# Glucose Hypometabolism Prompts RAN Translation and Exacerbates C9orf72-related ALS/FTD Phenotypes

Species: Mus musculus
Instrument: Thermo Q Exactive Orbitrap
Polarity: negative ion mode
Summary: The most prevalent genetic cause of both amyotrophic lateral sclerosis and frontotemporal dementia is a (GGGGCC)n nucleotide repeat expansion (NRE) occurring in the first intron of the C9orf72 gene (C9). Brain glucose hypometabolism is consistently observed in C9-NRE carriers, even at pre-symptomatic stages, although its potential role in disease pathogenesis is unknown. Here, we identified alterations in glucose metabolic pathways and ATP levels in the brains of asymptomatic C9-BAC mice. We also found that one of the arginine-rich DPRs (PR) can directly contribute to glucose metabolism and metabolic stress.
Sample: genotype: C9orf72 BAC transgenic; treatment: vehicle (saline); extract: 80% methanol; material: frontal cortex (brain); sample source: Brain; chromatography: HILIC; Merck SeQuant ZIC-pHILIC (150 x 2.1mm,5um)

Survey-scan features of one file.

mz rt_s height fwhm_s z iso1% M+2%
396.854 775 1.8e4 17 - - -
330.901 777 2.3e5 14 1 15 -
348.912 777 6.4e4 14 - - -
336.887 777 6.0e4 26 - - -
253.924 777 5.4e4 13 1 25 -
242.991 777 4.5e4 9 - - -
390.954 777 4.1e4 17 - - -
358.887 777 3.6e4 20 - - -
276.895 777 3.3e4 21 - - -
202.943 777 2.8e4 24 - - -
313.890 777 2.8e4 16 - - -
270.935 777 2.6e4 14 - - -
466.942 777 2.1e4 8 - - -
313.004 777 2.1e4 13 - - -
260.910 777 1.8e4 23 - - -
151.026 777 1.7e4 18 - - -
486.856 777 1.6e4 7 - - -
145.087 777 1.5e4 18 - - -
194.906 778 6.9e4 17 - - -
398.955 778 6.0e4 8 - - -
271.033 778 5.0e4 18 - - -
414.977 778 4.6e4 9 - - -
284.947 778 4.1e4 10 - - -
260.975 778 4.1e4 22 - - -
298.931 778 3.8e4 18 - - -
436.965 778 2.4e4 9 - - -
356.898 778 2.1e4 13 - - -
96.995 778 1.9e4 33 - - -
310.988 778 1.8e4 8 - - -
369.010 778 1.8e4 11 - - -
205.071 778 1.8e4 18 - - -
256.950 778 1.7e4 11 - - -
456.846 778 1.7e4 17 - - -
178.014 778 1.6e4 9 - - -
125.900 779 6.1e4 21 - - -
449.033 779 3.8e4 8 - - -
372.971 779 2.7e4 18 - - -
272.883 779 2.7e4 17 - - -
686.122 779 1.9e4 5 - - -
198.954 779 1.6e4 13 - - -
222.028 779 1.5e4 23 - - -
133.053 780 7.9e4 5 - - -
128.038 780 5.3e4 12 - - -
119.038 780 5.2e4 9 - - -
384.956 780 4.4e4 8 - - -
210.008 780 2.6e4 8 - - -
254.936 780 1.9e4 21 - - -
185.045 780 1.9e4 16 - - -
140.072 780 1.6e4 26 - - -
83.014 780 1.6e4 12 - - -
272.947 782 1.3e5 28 - - -
308.968 782 6.0e4 10 - - -
306.979 782 2.5e4 5 - - -
519.994 782 2.4e4 8 - - -
169.050 782 2.1e4 38 - - -
135.050 782 2.0e4 35 - - -
172.061 782 1.8e4 58 - - -
189.030 782 1.7e4 20 - - -
181.062 782 1.5e4 39 - - -
127.003 783 6.4e4 8 - - -
440.027 783 3.8e4 15 - - -
133.224 783 3.6e4 8 - - -
558.004 783 3.0e4 11 - - -
152.046 783 2.6e4 34 - - -
99.045 783 2.5e4 39 - - -
155.071 783 2.5e4 84 - - -
160.040 783 1.8e4 12 - - -
327.060 783 1.6e4 11 - - -
133.030 784 8.1e4 6 - - -
156.066 784 6.3e4 329 - - -
166.051 784 4.8e4 117 - - -
122.033 784 3.0e4 330 - - -
102.056 786 2.2e5 270 - - -
579.986 786 5.2e4 12 - - -
128.072 786 2.7e4 70 - - -
237.981 786 2.6e4 7 - - -
677.962 786 2.4e4 7 - - -
117.038 786 2.0e4 10 - - -
168.991 787 1.5e5 18 - - -
252.973 787 9.2e4 14 - - -
482.009 787 8.3e4 15 - - -
303.012 787 5.0e4 10 - - -
384.032 788 1.2e5 12 1 13 -
132.804 788 1.0e5 16 - - -
72.993 788 9.1e4 10 - - -
238.977 788 9.0e4 14 - - -
133.225 788 7.8e4 11 - - -
247.166 788 7.1e4 14 - - -
725.108 788 5.8e4 10 - - -
348.025 788 4.6e4 14 - - -
351.037 788 3.0e4 14 - - -
333.026 788 2.8e4 12 - - -
236.999 788 2.6e4 7 - - -
271.105 788 2.4e4 44 - - -
112.999 789 2.4e5 65 - - -
267.035 789 1.2e5 11 - - -
289.017 789 7.5e4 11 - - -
315.957 789 6.1e4 24 - - -
171.103 789 5.2e4 322 - - -
461.031 789 4.2e4 11 - - -
496.071 789 3.1e4 7 - - -
126.056 789 2.6e4 78 - - -
151.061 790 6.3e4 46 - - -
94.030 790 6.0e4 329 - - -
113.036 790 5.3e4 247 - - -
148.040 790 2.5e4 9 - - -
401.029 790 2.5e4 10 - - -
131.091 790 2.5e4 7 - - -
464.946 792 1.6e5 10 1 23 -
215.017 792 7.6e4 11 - - -
94.990 792 6.6e4 167 - - -
141.019 792 6.0e4 15 - - -
170.046 792 4.7e4 322 - - -
114.999 792 4.0e4 11 - - -
152.046 792 3.2e4 18 - - -
518.054 792 2.7e4 9 - - -
172.098 792 2.4e4 58 - - -
215.004 792 1.6e4 12 - - -
115.040 793 1.8e5 8 - - -
349.021 793 1.7e5 12 1 8 -
535.036 793 7.3e4 18 - - -
159.010 793 4.9e4 14 - - -
127.897 793 3.3e4 72 - - -
112.015 793 2.9e4 10 - - -
163.015 793 2.3e4 79 - - -
125.900 794 5.8e4 16 - - -
393.044 794 4.9e4 15 - - -
119.025 794 3.2e4 300 - - -
189.051 794 2.6e4 11 - - -
135.050 794 2.3e4 58 - - -
157.033 794 2.1e4 110 - - -
394.930 795 1.1e5 24 - - -
536.068 795 7.4e4 14 - - -
136.040 795 6.9e4 326 - - -
587.029 795 6.5e4 13 - - -
685.006 795 5.0e4 11 - - -
472.908 795 3.2e4 13 - - -
122.025 797 1.8e5 50 - - -
357.070 797 5.6e4 14 - - -
470.919 797 5.4e4 22 - - -
133.226 797 3.7e4 6 - - -
194.997 797 2.5e4 11 - - -
157.062 797 2.3e4 97 - - -
95.980 797 1.8e4 23 - - -
391.946 798 6.6e4 22 - - -
128.037 798 4.3e4 9 - - -
306.979 798 3.7e4 17 - - -
157.014 798 2.5e4 36 - - -
188.020 798 2.1e4 8 - - -
356.861 798 1.9e4 10 - - -
78.959 799 1.3e5 43 - - -
349.054 799 3.4e4 10 - - -
706.988 799 1.9e4 8 - - -
112.023 799 1.7e4 65 - - -
182.997 801 9.9e4 15 - - -
280.909 801 2.0e4 38 - - -
185.118 801 2.0e4 257 - - -
235.991 802 1.9e5 19 - - -
212.980 802 3.0e4 10 - - -
210.008 802 2.8e4 10 - - -
332.976 802 2.7e4 14 - - -
231.014 802 2.6e4 8 - - -
197.006 802 2.4e4 6 - - -
150.980 802 2.2e4 9 - - -
317.954 802 1.6e4 23 - - -
384.956 803 7.0e4 17 - - -
237.987 803 4.2e4 17 - - -
92.975 803 2.0e4 68 - - -
220.082 803 1.9e4 34 - - -
274.872 803 1.8e4 35 - - -
116.972 803 1.7e4 23 - - -
114.999 804 7.6e4 9 - - -
114.972 804 3.6e4 23 - - -
404.053 804 3.2e4 46 - - -
298.931 804 3.1e4 45 - - -
158.910 804 2.5e4 35 - - -
205.035 804 1.8e4 9 - - -
188.056 804 1.8e4 109 - - -
125.900 806 4.9e4 50 - - -
196.895 806 3.9e4 43 - - -
115.000 806 3.9e4 6 - - -
336.887 806 3.0e4 30 - - -
209.009 806 3.0e4 32 - - -
314.880 807 1.2e5 27 - - -
505.988 807 6.0e4 21 - - -
415.021 807 3.2e4 12 - - -
742.068 807 2.8e4 14 - - -
272.924 807 2.1e4 42 - - -
202.026 807 1.8e4 22 - - -
97.029 807 1.6e4 30 - - -
254.913 808 2.6e5 30 - - -
373.065 808 1.8e5 10 1 10 -
189.004 808 8.4e4 14 - - -
297.070 808 6.6e4 10 - - -
390.868 808 5.0e4 39 - - -
146.009 808 3.1e4 16 - - -
395.047 808 2.7e4 8 - - -
257.077 808 2.2e4 8 - - -
270.986 808 1.8e4 30 - - -
172.098 808 1.7e4 6 - - -
185.045 808 1.6e4 114 - - -
139.999 808 1.5e4 22 - - -
402.994 810 5.5e4 13 - - -
195.030 810 3.3e4 27 - - -
338.887 810 2.5e4 43 - - -
392.857 810 2.0e4 13 - - -
165.019 811 1.9e5 21 - - -
318.094 811 4.4e4 14 - - -
276.895 811 3.3e4 26 - - -
236.903 811 3.0e4 35 - - -
535.117 811 2.8e4 9 - - -
349.911 811 2.2e4 33 - - -
315.879 811 1.9e4 13 - - -
254.960 811 1.6e4 67 - - -
98.967 812 7.6e4 132 - - -
299.863 812 2.8e4 30 - - -
128.040 812 2.6e4 59 - - -
260.910 812 2.2e4 50 - - -
372.857 812 2.1e4 33 - - -
358.887 812 2.0e4 46 - - -
415.978 812 1.8e4 10 - - -
225.985 814 4.6e4 13 - - -
374.846 814 2.4e4 30 - - -
89.002 814 2.3e4 117 - - -
356.999 815 1.9e5 13 - - -
341.025 815 6.0e4 10 - - -
416.965 815 5.5e4 13 - - -
492.954 815 4.1e4 12 - - -
519.052 815 3.9e4 9 - - -
318.989 815 3.8e4 13 - - -
566.106 815 1.8e4 7 - - -
362.996 815 1.7e4 9 - - -
442.962 815 1.6e4 13 - - -
414.977 816 1.5e5 12 - - -
160.025 816 1.1e5 33 - - -
432.987 816 5.1e4 12 - - -
174.017 816 3.9e4 56 - - -
378.981 816 3.8e4 13 - - -
510.965 816 3.1e4 10 - - -
398.955 816 2.8e4 9 - - -
137.986 816 2.3e4 97 - - -
467.943 816 2.1e4 21 - - -
467.044 816 2.0e4 7 - - -
172.970 816 2.0e4 50 - - -
169.050 816 1.6e4 39 - - -
288.997 816 1.6e4 9 - - -
253.013 817 2.6e4 10 - - -
128.031 817 1.6e4 25 - - -
261.073 819 2.4e5 12 1 9 -
243.062 819 8.2e4 12 - - -
127.004 819 5.7e4 12 - - -
465.946 819 2.5e4 18 - - -
288.084 819 1.7e4 13 - - -
190.018 819 1.7e4 46 - - -
316.980 819 1.6e4 20 - - -
194.997 819 1.5e4 21 - - -
170.997 820 1.3e5 104 - - -
310.988 820 1.3e5 18 - - -
466.943 820 8.3e4 21 - - -
481.050 820 6.7e4 14 - - -
309.992 820 3.2e4 20 - - -
175.036 820 2.9e4 10 - - -
200.056 820 2.8e4 30 - - -
390.953 820 2.7e4 27 - - -
544.920 820 2.0e4 18 - - -
387.969 821 5.6e4 20 - - -
176.020 821 3.1e4 13 - - -
130.039 821 2.5e4 259 - - -
731.103 821 1.9e4 11 - - -
163.004 821 1.9e4 52 - - -
140.072 821 1.8e4 108 - - -
254.928 821 1.8e4 21 - - -
239.003 821 1.8e4 19 - - -
161.009 821 1.7e4 32 - - -
189.124 821 1.6e4 10 - - -
421.076 821 1.6e4 9 - - -
181.062 821 1.6e4 11 - - -
633.126 823 6.7e4 12 1 25 -
272.000 823 5.1e4 15 - - -
200.943 823 4.1e4 47 - - -
709.121 823 2.9e4 12 - - -
306.068 823 2.5e4 9 - - -
200.986 823 2.1e4 33 - - -
304.078 824 1.2e5 12 - - -
338.066 824 3.1e4 12 - - -
371.538 824 1.8e4 8 - - -
655.109 825 2.0e4 11 - - -
152.986 827 2.4e5 17 - - -
122.025 827 1.6e5 11 1 8 -
176.944 827 3.3e4 43 - - -
278.920 827 3.3e4 52 - - -
119.030 827 2.7e4 24 - - -
115.051 827 2.6e4 267 - - -
171.030 827 1.7e4 13 - - -
229.046 828 1.7e5 11 - - -
190.036 828 9.5e4 11 - - -
270.935 828 5.9e4 36 - - -
262.963 828 5.4e4 16 - - -
128.030 828 2.3e4 105 - - -
410.879 828 1.5e4 19 - - -
280.013 829 5.5e4 13 - - -
235.913 829 3.8e4 37 - - -
154.062 829 2.6e4 50 - - -
416.864 829 2.0e4 11 - - -
204.938 829 2.0e4 41 - - -
348.912 831 1.3e5 37 - - -
253.924 831 7.1e4 37 - - -
139.007 831 5.5e4 50 - - -
254.921 831 5.0e4 36 - - -
426.889 831 4.6e4 38 - - -
175.946 831 4.3e4 41 - - -
294.880 831 2.6e4 33 - - -
340.940 831 2.5e4 16 - - -
314.888 831 2.5e4 33 - - -
256.950 831 1.9e4 53 - - -
310.902 831 1.6e4 13 - - -
166.975 831 1.6e4 11 - - -
317.099 832 9.1e4 11 - - -
282.029 832 6.5e4 12 - - -
408.879 832 6.4e4 37 1 24 -
313.890 832 4.4e4 36 - - -
198.954 832 3.3e4 190 - - -
507.140 832 3.2e4 12 - - -
236.910 832 2.4e4 33 - - -
334.089 832 2.0e4 13 - - -
217.072 832 1.6e4 39 - - -
128.072 832 1.5e4 29 - - -
229.954 833 4.0e4 42 - - -
308.072 833 3.8e4 42 - - -
137.940 833 1.9e4 39 - - -
154.975 835 6.7e4 12 - - -
356.898 835 3.7e4 47 - - -
189.040 835 3.1e4 29 - - -
214.996 835 2.1e4 12 - - -
231.949 835 2.0e4 24 - - -
259.013 836 1.8e5 15 1 6 -
195.992 836 1.7e5 12 - - -
202.943 836 4.4e4 43 - - -
135.945 836 4.1e4 45 - - -
119.031 836 3.7e4 38 - - -
254.991 836 3.2e4 12 - - -
302.010 836 2.1e4 9 - - -
328.058 836 2.0e4 52 - - -
232.952 836 2.0e4 7 - - -
269.941 836 1.9e4 29 - - -
219.051 836 1.8e4 15 - - -
139.999 836 1.7e4 87 - - -
166.014 836 1.6e4 62 - - -
122.025 837 1.6e5 5 - - -
124.007 837 1.2e5 17 - - -
206.030 837 5.4e4 16 - - -
152.002 837 3.5e4 12 - - -
366.936 837 3.1e4 9 - - -
282.957 837 2.2e4 67 - - -
288.959 837 1.7e4 9 - - -
218.013 839 9.6e4 9 - - -
390.981 839 5.0e4 64 - - -
254.034 839 4.2e4 9 - - -
211.025 839 1.8e4 43 - - -
158.989 839 1.5e4 11 - - -
118.998 840 7.3e4 13 - - -
209.030 840 7.2e4 70 - - -
340.923 840 2.9e4 42 - - -
652.046 840 2.7e4 13 - - -
120.012 840 1.9e4 12 - - -
143.046 841 2.2e4 43 - - -
153.056 841 1.8e4 229 - - -
148.991 841 1.7e4 7 - - -
300.949 841 1.6e4 5 - - -
188.020 841 1.6e4 15 - - -
588.074 843 7.3e4 13 1 18 -
131.082 843 3.3e4 16 - - -
408.891 843 1.9e4 74 - - -
500.082 843 1.8e4 8 - - -
141.030 844 5.3e4 324 - - -
235.046 844 1.7e4 27 - - -
303.097 845 7.9e4 15 - - -
169.087 845 6.5e4 327 - - -
489.076 845 5.1e4 17 - - -
445.025 845 3.9e4 13 - - -
325.519 845 3.6e4 13 - - -
195.906 845 3.3e4 88 - - -
539.004 845 2.6e4 18 - - -
459.065 845 2.4e4 10 - - -
312.007 845 2.2e4 32 - - -
181.014 846 1.1e5 31 - - -
475.087 846 4.3e4 13 - - -
302.947 846 3.9e4 5 - - -
303.106 846 3.7e4 8 - - -
511.105 846 3.1e4 14 - - -
215.994 846 2.9e4 23 - - -
485.035 846 2.5e4 11 - - -
555.025 846 2.5e4 21 - - -
429.051 846 2.4e4 10 - - -
185.057 846 2.1e4 158 - - -
380.905 846 1.5e4 12 - - -
313.004 848 8.3e4 34 - - -
75.773 848 4.6e4 15 - - -
131.091 848 4.5e4 259 - - -
381.061 848 4.2e4 15 - - -
